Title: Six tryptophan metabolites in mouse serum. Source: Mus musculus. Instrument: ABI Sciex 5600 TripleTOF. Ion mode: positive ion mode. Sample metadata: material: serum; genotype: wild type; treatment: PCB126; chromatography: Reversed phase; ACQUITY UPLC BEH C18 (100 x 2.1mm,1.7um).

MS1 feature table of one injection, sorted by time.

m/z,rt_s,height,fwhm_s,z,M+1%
419.3155,941,1.6e3,33,-,-
357.1892,941,1.4e3,29,-,-
542.3230,941,1.3e3,24,-,-
336.1793,941,1.2e3,24,-,-
533.3361,941,1.2e3,19,-,-
440.2818,941,9.7e2,24,-,-
498.3316,941,8.6e2,17,-,-
345.2357,941,6.9e2,19,-,-
383.1836,941,4.5e2,31,-,-
391.2844,943,1.9e3,81,-,-
556.4428,943,1.1e3,12,-,-
513.3512,943,7.5e2,14,-,-
90.5071,943,4.5e2,12,-,-
441.2096,946,6.4e2,10,-,-
771.5143,946,5.5e2,21,-,-
484.3502,948,1.7e3,62,-,-
473.3442,948,1.6e3,26,-,-
595.3715,948,1.3e3,10,2,84
377.3235,948,1.0e3,10,-,-
241.1051,948,5.1e2,12,-,-
429.2449,948,4.6e2,10,-,-
517.3707,948,4.5e2,10,-,-
380.3368,950,1.8e3,19,-,-
423.2530,950,1.6e3,10,-,-
552.3931,950,1.0e3,10,-,-
509.3348,950,1.0e3,38,-,-
293.1966,950,9.4e2,10,-,-
251.1838,950,8.0e2,14,-,-
243.1207,950,7.8e2,12,-,-
320.1675,955,9.9e2,10,-,-
274.6737,958,2.2e3,12,-,-
289.1526,958,2.0e3,14,-,-
523.3643,958,1.9e3,17,-,-
295.1872,958,1.9e3,14,-,-
497.3498,958,1.5e3,17,-,-
580.2940,958,8.8e2,17,-,-
299.6560,958,8.6e2,10,-,-
303.1951,958,6.4e2,10,-,-
438.3806,960,1.6e3,31,-,-
546.8525,960,1.6e3,17,-,-
310.1628,960,1.5e3,12,-,-
713.4689,962,1.9e3,69,-,-
615.3440,962,1.4e3,10,-,-
570.3888,965,2.2e3,145,-,-
526.4325,965,1.8e3,12,-,-
427.3094,965,1.6e3,10,-,-
544.3383,965,1.5e3,12,-,-
436.2531,965,1.5e3,12,-,-
570.4582,965,1.5e3,21,-,-
104.1065,965,1.4e3,21,-,-
397.1838,965,1.3e3,192,-,-
489.3083,965,1.3e3,29,-,-
379.2840,965,9.9e2,12,-,-
90.5067,965,7.6e2,33,-,-
431.2630,967,2.0e3,33,-,-
293.1981,967,1.5e3,12,-,-
470.3322,967,9.5e2,21,-,-
487.3600,967,9.4e2,21,-,-
421.3544,967,8.7e2,17,-,-
100.9567,967,7.4e2,43,-,-
269.1346,967,7.2e2,14,-,-
69.9934,967,5.2e2,128,-,-
394.3531,969,1.1e3,17,-,-
518.3203,969,8.9e2,17,1,49
437.2727,969,7.6e2,21,-,-
421.2332,969,4.8e2,19,-,-
614.4840,969,4.5e2,14,-,-
140.0680,969,4.3e2,36,-,-
517.3014,969,4.1e2,43,-,-
429.3182,972,1.2e3,10,-,-
341.2662,972,1.1e3,12,-,-
399.3087,972,1.1e3,17,-,-
274.2743,972,6.4e2,69,-,-
728.4832,972,5.1e2,21,-,-
347.1961,974,2.1e3,10,-,-
383.3322,974,1.8e3,10,-,-
357.1509,974,1.5e3,12,-,-
445.7852,974,1.1e3,14,-,-
305.1579,974,1.0e3,21,-,-
348.2020,974,9.2e2,31,-,-
492.4171,974,7.1e2,14,-,-
565.3402,974,4.9e2,17,-,-
373.2743,974,4.7e2,17,-,-
310.2286,974,4.3e2,19,-,-
365.1403,974,3.9e2,31,-,-
279.0954,974,3.7e2,14,-,-
463.3265,974,3.7e2,19,-,-
560.3719,977,8.5e2,14,-,-
316.1801,977,5.6e2,19,-,-
393.2385,977,5.6e2,19,-,-
645.4658,977,5.6e2,40,-,-
138.9768,977,4.6e2,14,-,-
345.1905,977,4.4e2,26,-,-
267.2686,977,4.4e2,29,-,-
130.1590,977,3.3e2,19,-,-
341.3052,979,1.9e3,14,-,-
374.3037,979,1.6e3,14,-,-
83.9968,979,1.5e3,192,-,-
401.2147,979,9.7e2,95,-,-
663.4380,979,7.9e2,12,-,-
363.3354,979,7.1e2,12,-,-
744.5179,979,7.0e2,26,-,-
571.3902,979,6.5e2,14,-,-
374.2221,979,5.8e2,26,-,-
239.1505,979,4.7e2,36,-,-
322.2719,981,1.6e3,7,-,-
616.4616,981,9.3e2,124,-,-
158.9616,981,3.3e2,29,-,-
451.2880,984,4.7e2,50,-,-
352.2363,986,7.1e2,81,-,-
333.2045,986,6.7e2,19,-,-
415.2275,986,5.0e2,26,-,-
401.2670,988,2.0e3,10,-,-
323.1969,988,1.8e3,12,-,-
333.1519,988,1.7e3,7,-,-
301.2030,988,1.2e3,10,-,-
558.4207,988,1.2e3,29,-,-
382.2765,988,1.1e3,59,-,-
476.3024,988,8.2e2,100,-,-
529.3796,988,8.1e2,26,-,-
324.2010,988,7.7e2,19,-,-
526.2953,988,7.0e2,29,-,-
614.4132,988,6.9e2,90,-,-
509.3334,988,6.5e2,52,-,-
571.3960,988,6.1e2,33,-,-
398.1891,988,5.4e2,33,-,-
545.3432,988,4.1e2,17,-,-
321.2421,988,4.1e2,14,-,-
611.3664,988,4.0e2,33,-,-
371.1030,988,3.9e2,19,-,-
310.1335,988,3.1e2,17,-,-
452.3954,988,3.0e2,19,-,-
483.3533,991,1.8e3,190,-,-
369.3512,991,1.6e3,88,1,23
473.2759,991,1.5e3,14,-,-
384.2979,991,1.4e3,10,-,-
500.3784,991,1.3e3,21,-,-
126.9621,991,1.2e3,226,-,-
498.3313,991,1.1e3,29,1,40
335.2191,991,1.0e3,14,-,-
338.3421,991,9.9e2,12,-,-
637.3048,991,9.9e2,12,-,-
280.1788,991,9.0e2,19,-,-
485.3528,991,8.6e2,29,-,-
615.4145,991,8.5e2,14,-,-
327.1772,991,8.4e2,31,-,-
118.0859,991,8.0e2,12,-,-
697.4692,991,7.8e2,12,-,-
672.4519,991,7.6e2,14,-,-
344.2267,991,7.3e2,12,-,-
683.4267,991,6.4e2,19,-,-
128.9604,991,6.4e2,48,-,-
141.9583,991,5.5e2,50,-,-
327.1419,991,5.3e2,21,-,-
137.9641,991,4.0e2,59,-,-
283.2635,993,2.2e3,38,-,-
653.4485,993,4.5e2,17,-,-
145.9545,993,4.1e2,71,-,-
490.3241,996,1.2e3,12,-,-
533.3784,996,1.0e3,12,-,-
649.4164,996,6.9e2,33,-,-
485.1131,996,6.5e2,10,-,-
304.1744,996,6.1e2,17,-,-
383.1840,1000,2.9e2,21,-,-
498.3612,1003,7.8e2,52,-,-
626.4166,1003,4.8e2,17,-,-
579.4153,1003,2.9e2,17,-,-
197.1195,1005,2.0e3,10,-,-
439.2365,1005,1.9e3,14,-,-
423.2584,1005,1.6e3,10,-,-
367.2699,1005,1.6e3,207,-,-
450.2077,1005,1.5e3,10,-,-
206.1061,1005,1.2e3,10,-,-
598.3867,1005,1.0e3,19,-,-
382.2438,1005,1.0e3,12,-,-
408.1973,1005,9.9e2,10,-,-
265.2512,1005,9.8e2,7,-,-
543.3998,1005,8.7e2,12,-,-
608.3955,1005,7.2e2,10,-,-
294.1919,1005,6.4e2,40,-,-
808.5663,1005,5.6e2,17,-,-
325.1615,1005,5.4e2,17,-,-
249.1840,1005,5.4e2,50,-,-
231.1587,1005,4.4e2,12,-,-
360.2088,1005,4.2e2,14,-,-
658.5069,1007,1.3e3,7,-,-
614.4848,1007,9.7e2,19,-,-
381.3530,1007,8.1e2,14,-,-
269.1370,1007,7.5e2,50,-,-
380.2630,1007,6.9e2,26,-,-
587.4212,1007,6.2e2,24,-,-
455.3088,1007,5.2e2,40,-,-
448.2963,1007,5.2e2,62,-,-
617.4629,1007,5.2e2,31,-,-
289.2007,1007,5.1e2,36,-,-
274.1713,1007,4.2e2,24,-,-
425.1716,1007,3.5e2,33,-,-
291.2688,1010,1.4e3,17,-,-
335.1264,1010,1.2e3,192,-,-
601.4402,1010,6.6e2,31,-,-
